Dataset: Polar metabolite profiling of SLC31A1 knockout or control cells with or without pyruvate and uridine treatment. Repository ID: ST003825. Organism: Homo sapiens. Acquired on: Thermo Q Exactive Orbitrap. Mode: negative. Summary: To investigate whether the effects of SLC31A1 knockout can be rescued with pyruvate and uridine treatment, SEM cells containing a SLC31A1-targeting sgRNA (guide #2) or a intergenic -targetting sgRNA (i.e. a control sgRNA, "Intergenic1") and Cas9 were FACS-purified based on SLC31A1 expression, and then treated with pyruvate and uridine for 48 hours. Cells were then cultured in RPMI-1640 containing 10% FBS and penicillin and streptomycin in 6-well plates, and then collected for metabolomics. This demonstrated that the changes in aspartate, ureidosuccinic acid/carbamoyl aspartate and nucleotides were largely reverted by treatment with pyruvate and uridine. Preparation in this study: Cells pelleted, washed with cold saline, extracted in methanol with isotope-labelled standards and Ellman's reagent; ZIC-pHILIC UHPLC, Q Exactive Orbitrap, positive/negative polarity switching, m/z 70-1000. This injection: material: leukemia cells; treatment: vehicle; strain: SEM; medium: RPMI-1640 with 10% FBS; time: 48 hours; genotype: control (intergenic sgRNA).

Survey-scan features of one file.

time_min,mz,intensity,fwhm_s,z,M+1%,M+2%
9.07,246.034,1.8e5,4,-,-,-
9.10,182.010,1.2e6,16,-,-,-
9.10,374.042,9.1e5,43,-,-,-
9.10,345.058,7.6e5,15,-,-,-
9.10,161.046,5.5e5,9,-,-,-
9.10,261.073,4.9e5,11,-,-,-
9.10,170.009,3.6e5,30,-,-,-
9.10,337.078,3.0e5,13,-,-,-
9.10,266.060,2.4e5,6,-,-,-
9.10,231.062,1.7e5,9,-,-,-
9.10,387.067,1.7e5,26,-,-,-
9.12,573.032,1.2e6,12,-,-,-
9.12,396.999,9.0e5,12,1,14,-
9.12,229.977,8.9e5,9,-,-,-
9.12,379.089,7.9e5,13,1,20,-
9.12,507.080,3.7e5,28,-,-,-
9.12,378.073,1.5e5,9,-,-,-
9.12,522.014,9.0e4,15,-,-,-
9.12,461.075,1.4e6,24,1,14,4
9.12,309.019,9.4e5,10,1,15,2
9.12,291.036,5.3e5,12,1,6,-
9.12,287.041,5.1e5,12,1,20,-
9.12,138.002,4.5e5,37,-,-,-
9.12,197.007,4.1e5,19,-,-,-
9.12,279.061,3.4e5,6,-,-,-
9.12,395.084,3.0e5,18,-,-,-
9.12,506.084,2.9e5,6,-,-,-
9.12,389.034,2.6e5,4,-,-,-
9.12,427.074,2.3e5,4,-,-,-
9.12,458.040,1.7e5,27,-,-,-
9.12,407.064,1.7e5,7,-,-,-
9.12,465.091,1.5e5,4,-,-,-
9.12,417.067,1.4e5,4,-,-,-
9.12,457.086,1.4e5,4,-,-,-
9.15,393.048,1.1e6,21,-,-,-
9.15,127.999,4.8e5,19,-,-,-
9.15,392.092,4.2e5,25,1,40,-
9.15,381.068,3.3e5,9,-,-,-
9.15,408.060,3.3e5,12,-,-,-
9.15,149.046,3.1e5,6,-,-,-
9.15,112.012,2.7e5,16,-,-,-
9.15,248.050,2.4e5,21,-,-,-
9.15,279.072,2.3e5,6,-,-,-
9.15,109.041,1.8e5,13,-,-,-
9.15,285.025,1.4e5,4,-,-,-
9.15,277.145,1.4e5,4,-,-,-
9.15,308.981,1.4e5,4,-,-,-
9.15,281.052,1.0e5,21,-,-,-
9.17,460.079,2.9e5,30,-,-,-
9.17,188.056,7.7e5,9,-,-,-
9.17,272.089,6.3e5,61,-,-,-
9.17,292.067,6.0e5,17,-,-,-
9.17,175.003,5.7e5,9,-,-,-
9.17,219.051,5.4e5,18,-,-,-
9.17,425.094,4.9e5,24,-,-,-
9.17,175.075,3.7e5,6,-,-,-
9.17,376.041,3.5e5,14,-,-,-
9.17,125.024,2.6e5,25,-,-,-
9.17,349.078,2.1e5,18,-,-,-
9.17,262.065,1.6e5,6,-,-,-
9.17,353.010,1.6e5,9,-,-,-
9.17,350.975,1.6e5,4,-,-,-
9.17,265.020,1.4e5,4,-,-,-
9.17,457.057,1.3e5,4,-,-,-
9.17,572.002,1.3e5,4,-,-,-
9.17,355.052,1.3e5,4,-,-,-
9.17,682.133,1.3e5,18,-,-,-
9.17,571.054,1.1e5,7,-,-,-
9.17,401.057,1.0e5,4,-,-,-
9.17,273.073,1.0e5,4,-,-,-
9.20,80.965,1.1e6,239,-,-,-
9.20,88.004,5.9e5,182,-,-,-
9.20,221.030,4.8e5,13,-,-,-
9.20,201.021,4.2e5,24,-,-,-
9.20,278.947,3.6e5,12,-,-,-
9.20,392.052,3.2e5,12,-,-,-
9.20,135.056,3.1e5,47,-,-,-
9.20,394.066,3.0e5,4,-,-,-
9.20,395.064,3.0e5,18,-,-,-
9.20,394.052,2.6e5,6,-,-,-
9.20,468.100,2.1e5,12,-,-,-
9.20,174.733,1.8e5,6,-,-,-
9.20,365.054,1.7e5,14,-,-,-
9.20,276.073,1.6e5,4,-,-,-
9.20,448.079,1.4e5,10,-,-,-
9.20,575.036,1.4e5,15,-,-,-
9.20,255.062,1.2e5,4,-,-,-
9.20,257.030,1.2e5,4,-,-,-
9.20,471.026,1.2e5,4,-,-,-
9.20,261.025,1.1e5,3,-,-,-
9.20,567.123,1.0e5,6,-,-,-
9.20,442.093,1.0e5,4,-,-,-
9.20,482.088,9.7e4,4,-,-,-
9.20,310.050,9.5e4,3,-,-,-
9.22,175.039,6.4e5,15,-,-,-
9.22,122.025,4.2e5,19,-,-,-
9.22,139.023,3.8e5,103,-,-,-
9.22,259.046,3.8e5,27,-,-,-
9.22,171.030,2.6e5,24,-,-,-
9.22,381.105,2.0e5,24,-,-,-
9.22,521.116,1.0e5,4,-,-,-
9.22,273.093,9.7e4,27,-,-,-
9.22,575.109,8.5e4,27,-,-,-
9.22,539.126,7.9e4,6,-,-,-
9.22,288.917,7.5e4,3,-,-,-
9.25,335.043,5.1e5,4,-,-,-
9.25,98.967,5.0e5,24,-,-,-
9.25,405.068,4.4e5,18,-,-,-
9.25,213.982,4.4e5,52,-,-,-
9.25,279.939,4.2e5,11,-,-,-
9.25,347.043,4.2e5,24,-,-,-
9.25,165.020,3.8e5,519,-,-,-
9.25,278.999,2.9e5,6,-,-,-
9.25,367.090,2.2e5,4,-,-,-
9.25,108.004,2.0e5,9,-,-,-
9.25,361.078,1.7e5,16,1,12,-
9.25,499.095,1.5e5,19,-,-,-
9.25,145.051,1.5e5,6,-,-,-
9.25,459.059,1.2e5,4,-,-,-
9.25,383.065,1.2e5,3,-,-,-
9.25,384.079,1.1e5,7,-,-,-
9.25,334.047,1.0e5,6,-,-,-
9.25,399.079,9.8e4,4,-,-,-
9.25,465.091,9.3e4,6,-,-,-
9.25,426.097,9.0e4,19,-,-,-
9.25,293.071,8.8e4,10,-,-,-
9.25,276.988,8.7e4,4,-,-,-
9.25,380.050,8.7e4,4,-,-,-
9.25,557.139,8.5e4,6,-,-,-
9.27,361.023,3.4e5,28,-,-,-
9.27,254.991,3.3e5,8,-,-,-
9.27,337.042,5.1e5,15,1,19,-
9.27,76.970,4.6e5,99,-,-,-
9.27,139.004,4.4e5,12,-,-,-
9.27,148.994,2.5e5,90,-,-,-
9.27,223.046,2.5e5,4,-,-,-
9.27,142.015,2.3e5,21,-,-,-
9.27,116.035,2.1e5,137,-,-,-
9.27,200.998,1.9e5,7,-,-,-
9.27,175.315,1.9e5,10,-,-,-
9.27,177.005,1.5e5,13,-,-,-
9.27,262.056,1.3e5,7,-,-,-
9.27,233.155,1.2e5,4,-,-,-
9.27,327.033,1.1e5,15,-,-,-
9.27,232.946,1.0e5,6,-,-,-
9.27,290.088,9.7e4,3,-,-,-
9.27,381.026,8.7e4,4,-,-,-
9.29,319.080,1.7e5,9,-,-,-
9.30,187.025,3.8e5,21,-,-,-
9.30,331.032,3.4e5,10,-,-,-
9.30,345.083,2.9e5,9,-,-,-
9.30,102.020,2.7e5,9,-,-,-
9.30,157.124,2.4e5,12,-,-,-
9.30,322.050,2.3e5,21,-,-,-
9.30,317.033,2.0e5,16,-,-,-
9.30,535.027,2.0e5,21,-,-,-
9.30,445.100,1.7e5,4,-,-,-
9.30,151.004,1.6e5,6,-,-,-
9.30,319.068,1.4e5,6,-,-,-
9.30,410.028,1.3e5,7,-,-,-
9.30,407.045,8.7e4,7,-,-,-
9.30,490.073,8.5e4,24,-,-,-
9.30,396.067,8.3e4,4,-,-,-
9.30,362.109,8.2e4,7,-,-,-
9.32,433.062,1.1e5,16,-,-,-
9.32,293.052,5.6e5,24,-,-,-
9.32,251.041,5.0e5,15,-,-,-
9.32,175.091,3.9e5,12,-,-,-
9.32,233.030,1.7e5,9,-,-,-
9.32,155.035,1.4e5,9,-,-,-
9.32,322.078,1.3e5,12,-,-,-
9.32,382.064,1.3e5,4,-,-,-
9.32,488.074,1.0e5,19,-,-,-
9.32,275.014,1.0e5,16,-,-,-
9.32,337.060,9.1e4,3,-,-,-
9.32,465.069,9.1e4,4,-,-,-
9.32,593.119,8.6e4,37,1,31,-
9.32,242.176,8.4e4,4,-,-,-
9.35,218.031,8.8e5,53,-,-,-
9.35,146.040,3.8e5,7,-,-,-
9.35,309.047,3.0e5,19,-,-,-
9.35,201.041,2.9e5,24,-,-,-
9.35,366.069,2.8e5,18,-,-,-
9.35,377.073,2.3e5,24,-,-,-
9.35,321.083,2.0e5,36,-,-,-
9.35,481.084,1.8e5,15,-,-,-
9.35,279.073,1.8e5,7,-,-,-
9.35,497.078,1.6e5,9,-,-,-
9.35,360.027,1.4e5,7,-,-,-
9.35,515.089,1.4e5,10,-,-,-
9.35,236.998,9.9e4,4,-,-,-
9.35,293.176,9.4e4,28,-,-,-
9.35,138.986,8.8e4,6,-,-,-
9.35,232.046,8.8e4,15,-,-,-
9.35,537.024,8.1e4,4,-,-,-
9.35,450.093,8.0e4,12,-,-,-
9.35,581.118,7.8e4,4,-,-,-
9.36,363.058,3.0e5,13,1,29,-
9.37,169.015,5.0e5,30,-,-,-
9.37,295.068,4.7e5,25,-,-,-
9.37,489.069,3.7e5,26,-,-,-
9.37,273.025,3.3e5,8,-,-,-
9.37,477.070,3.2e5,24,-,-,-
9.37,175.052,2.9e5,7,-,-,-
9.37,183.971,2.6e5,9,-,-,-
9.37,229.036,2.5e5,12,-,-,-
9.37,523.076,2.4e5,18,-,-,-
9.37,96.977,2.1e5,71,-,-,-
9.37,451.091,1.9e5,10,-,-,-
9.37,159.030,1.9e5,18,-,-,-
9.37,505.064,1.7e5,16,-,-,-
9.37,229.959,1.5e5,4,-,-,-
9.37,136.994,1.3e5,7,-,-,-
9.37,226.036,1.3e5,6,-,-,-
9.37,409.010,1.2e5,7,-,-,-
9.37,377.045,1.0e5,4,-,-,-
9.37,260.049,9.9e4,4,-,-,-
9.37,290.052,8.2e4,3,-,-,-
9.37,537.111,7.7e4,10,-,-,-
9.37,390.997,7.5e4,4,-,-,-
9.39,294.055,8.3e4,12,-,-,-
9.40,102.056,1.1e6,12,-,-,-
9.40,152.060,8.6e5,10,-,-,-
9.40,74.025,7.1e5,22,-,-,-
9.40,175.043,3.4e5,13,-,-,-
9.40,390.081,2.8e5,9,-,-,-
9.40,166.015,1.8e5,78,-,-,-
9.40,265.020,1.6e5,12,-,-,-
9.40,327.048,1.6e5,14,-,-,-
9.40,322.981,1.4e5,6,-,-,-
9.40,521.117,9.5e4,4,-,-,-
9.40,313.078,8.3e4,4,-,-,-
9.40,338.073,7.6e4,24,-,-,-
9.41,227.961,2.3e5,24,-,-,-
9.42,257.981,9.1e5,3,1,12,20
9.42,104.035,7.2e5,15,-,-,-
9.42,175.040,4.1e5,6,-,-,-
9.42,344.061,2.9e5,11,-,-,-
9.42,381.982,2.8e5,28,-,-,-
9.42,319.048,2.4e5,7,-,-,-
9.42,203.020,2.1e5,16,-,-,-
9.42,381.049,1.9e5,6,-,-,-
9.42,350.074,1.5e5,9,-,-,-
9.42,123.056,1.4e5,36,-,-,-
9.42,165.067,1.4e5,18,-,-,-
9.42,273.073,1.0e5,4,-,-,-
9.42,276.988,9.8e4,4,-,-,-
9.42,294.084,8.7e4,19,-,-,-
9.44,130.051,4.2e5,12,-,-,-
9.44,168.028,3.6e5,13,-,-,-
9.44,147.043,2.7e5,10,-,-,-
9.44,185.969,1.9e5,21,-,-,-
9.44,114.020,1.9e5,15,-,-,-
9.44,146.094,1.5e5,7,-,-,-
9.44,382.965,1.1e5,15,-,-,-
9.44,315.082,8.2e4,9,-,-,-
9.44,223.046,8.1e4,6,-,-,-
9.44,369.004,7.6e4,12,-,-,-
9.46,534.123,8.7e5,6,1,24,4
9.47,78.959,4.3e5,4,-,-,-
9.47,161.046,1.6e5,6,-,-,-
9.47,505.144,1.3e5,9,-,-,-
9.47,200.986,1.2e5,18,-,-,-
9.47,151.004,1.1e5,9,-,-,-
9.47,120.999,9.6e4,9,-,-,-
9.49,358.092,2.3e5,10,1,11,-
9.49,329.113,2.8e5,7,1,23,-
9.49,118.051,1.9e5,12,-,-,-
9.49,121.041,1.2e5,19,-,-,-
9.49,146.025,1.1e5,15,-,-,-
9.49,439.111,8.5e4,31,-,-,-
9.52,550.118,6.5e5,10,1,21,-
9.52,154.028,4.1e5,12,-,-,-
9.52,401.016,2.9e5,10,-,-,-
9.52,156.001,1.6e5,24,-,-,-
9.52,125.002,1.5e5,9,-,-,-
9.52,150.002,1.1e5,7,-,-,-
9.52,107.999,1.0e5,9,-,-,-
9.52,174.013,9.8e4,7,-,-,-
9.52,116.983,7.7e4,10,-,-,-
9.54,228.064,1.3e5,6,-,-,-
9.54,78.959,1.1e6,10,-,-,-
9.54,122.985,6.4e5,12,-,-,-
9.54,152.012,5.1e5,12,-,-,-
9.54,218.036,4.4e5,15,-,-,-
9.54,242.080,3.7e5,10,-,-,-
9.54,205.036,3.0e5,16,-,-,-
9.54,248.973,2.5e5,23,-,-,-
9.54,95.962,2.5e5,13,-,-,-
9.54,280.036,2.5e5,8,-,-,-
9.54,225.065,2.3e5,13,-,-,-
9.54,88.040,1.4e5,16,-,-,-
9.54,427.126,1.4e5,6,-,-,-
9.54,198.062,8.2e4,10,-,-,-
9.57,686.126,7.4e5,10,-,-,-
9.57,374.086,7.3e5,14,1,15,-
9.57,137.041,7.2e5,10,-,-,-
9.57,76.012,3.6e5,12,-,-,-
9.57,178.992,2.6e5,126,-,-,-
9.57,153.990,2.4e5,9,-,-,-
9.57,126.020,1.9e5,33,-,-,-
9.57,283.067,1.8e5,12,-,-,-
9.57,167.035,1.6e5,18,-,-,-
9.57,118.999,1.5e5,16,-,-,-
9.57,733.188,1.4e5,9,-,-,-
9.57,862.160,1.3e5,10,-,-,-
9.57,226.049,1.2e5,6,-,-,-
9.57,152.035,1.1e5,13,-,-,-
9.57,246.063,1.1e5,9,-,-,-
9.57,156.031,1.0e5,7,-,-,-
9.57,181.014,1.0e5,12,-,-,-
9.57,114.056,9.5e4,13,-,-,-
9.57,135.986,8.9e4,18,-,-,-
9.57,197.913,7.9e4,16,-,-,-
9.57,154.994,7.7e4,13,-,-,-
9.59,307.065,8.8e5,12,1,9,6
9.59,72.993,2.8e5,36,-,-,-
9.59,393.068,2.6e5,19,-,-,-
9.59,245.063,2.4e5,11,-,-,-
9.59,226.084,1.2e5,9,-,-,-
9.59,197.057,1.1e5,10,-,-,-
9.59,185.987,1.0e5,15,-,-,-
9.59,153.946,9.3e4,13,-,-,-
9.59,286.051,9.0e4,9,-,-,-
9.61,307.989,2.2e5,3,-,-,-
9.61,353.054,1.7e5,5,-,-,-
9.61,308.981,1.3e5,4,-,-,-
9.61,350.976,1.2e5,3,-,-,-
9.61,276.988,1.0e5,3,-,-,-
9.61,260.993,9.4e4,6,-,-,-
9.61,253.002,8.3e4,6,-,-,-
9.62,431.077,5.7e5,20,1,28,44
9.62,251.024,4.4e5,14,2,32,-
9.62,566.115,3.8e5,19,-,-,-
9.62,100.040,3.0e5,40,-,-,-
9.62,687.129,2.7e5,9,1,44,34
9.62,331.049,2.3e5,12,-,-,-
9.62,197.977,1.9e5,19,-,-,-
9.62,154.003,1.8e5,39,-,-,-
9.62,96.009,1.6e5,49,-,-,-
9.62,155.035,1.6e5,13,-,-,-
9.62,320.035,1.3e5,11,-,-,-
9.62,154.048,1.2e5,10,-,-,-
9.62,525.037,1.2e5,12,1,21,-
9.62,131.083,8.3e4,9,-,-,-
9.64,469.084,1.5e5,15,-,-,-
9.64,413.066,7.7e4,12,-,-,-
9.64,153.031,2.3e5,514,-,-,-
9.64,300.050,1.9e5,11,-,-,-
9.64,175.044,9.6e4,6,-,-,-
9.64,166.055,9.0e4,7,-,-,-
9.64,227.202,8.5e4,12,-,-,-
9.64,171.103,7.7e4,7,-,-,-
9.64,112.999,7.6e4,6,-,-,-
9.67,319.031,1.2e6,14,-,-,-
9.67,267.072,6.0e5,21,-,-,-
9.67,475.067,5.1e5,18,1,26,-
9.67,291.084,4.3e5,13,1,14,-
9.67,274.057,3.1e5,22,-,-,-
9.67,136.040,2.4e5,516,-,-,-
9.67,353.073,2.0e5,11,1,35,-
9.67,189.041,2.0e5,24,-,-,-
9.67,568.130,1.7e5,22,-,-,-
9.67,405.086,1.3e5,9,-,-,-
9.67,365.084,1.2e5,4,-,-,-
9.67,247.094,1.1e5,15,-,-,-
9.67,153.946,9.3e4,10,-,-,-
9.69,193.036,1.1e6,15,-,-,-
9.69,191.010,2.6e5,15,-,-,-
9.69,147.023,2.0e5,9,-,-,-
9.69,675.074,1.5e5,7,-,-,-
9.71,359.063,3.3e5,15,-,-,-
9.71,546.099,1.1e5,9,1,24,-
9.71,567.119,1.0e5,24,-,-,-
9.72,71.014,9.8e5,19,-,-,-
9.72,249.062,5.3e5,21,1,8,-
9.72,221.030,2.5e5,13,-,-,-
9.72,487.094,2.3e5,15,1,19,-
9.72,229.012,1.3e5,12,-,-,-
9.72,364.038,1.2e5,12,-,-,-
9.72,179.056,1.1e5,13,-,-,-
9.72,377.054,1.0e5,12,-,-,-
9.74,584.125,4.1e5,19,1,26,15
9.74,189.052,2.5e5,40,-,-,-
9.74,129.023,2.2e5,12,-,-,-
9.74,190.951,1.1e5,7,-,-,-
9.74,231.015,9.5e4,4,-,-,-
9.74,94.030,8.7e4,22,-,-,-
9.74,297.083,7.3e4,22,-,-,-
9.76,363.035,1.1e6,13,-,-,-
9.76,381.046,8.4e5,13,1,12,-
9.76,413.062,9.8e4,9,-,-,-
9.76,219.051,7.2e5,15,-,-,-
9.76,495.080,2.7e5,20,-,-,-
9.76,165.060,1.8e5,21,-,-,-
9.76,248.078,1.6e5,10,-,-,-
9.76,529.085,1.3e5,21,-,-,-
9.76,511.074,1.3e5,16,-,-,-
9.76,161.036,1.2e5,9,-,-,-
9.76,405.029,1.2e5,27,-,-,-
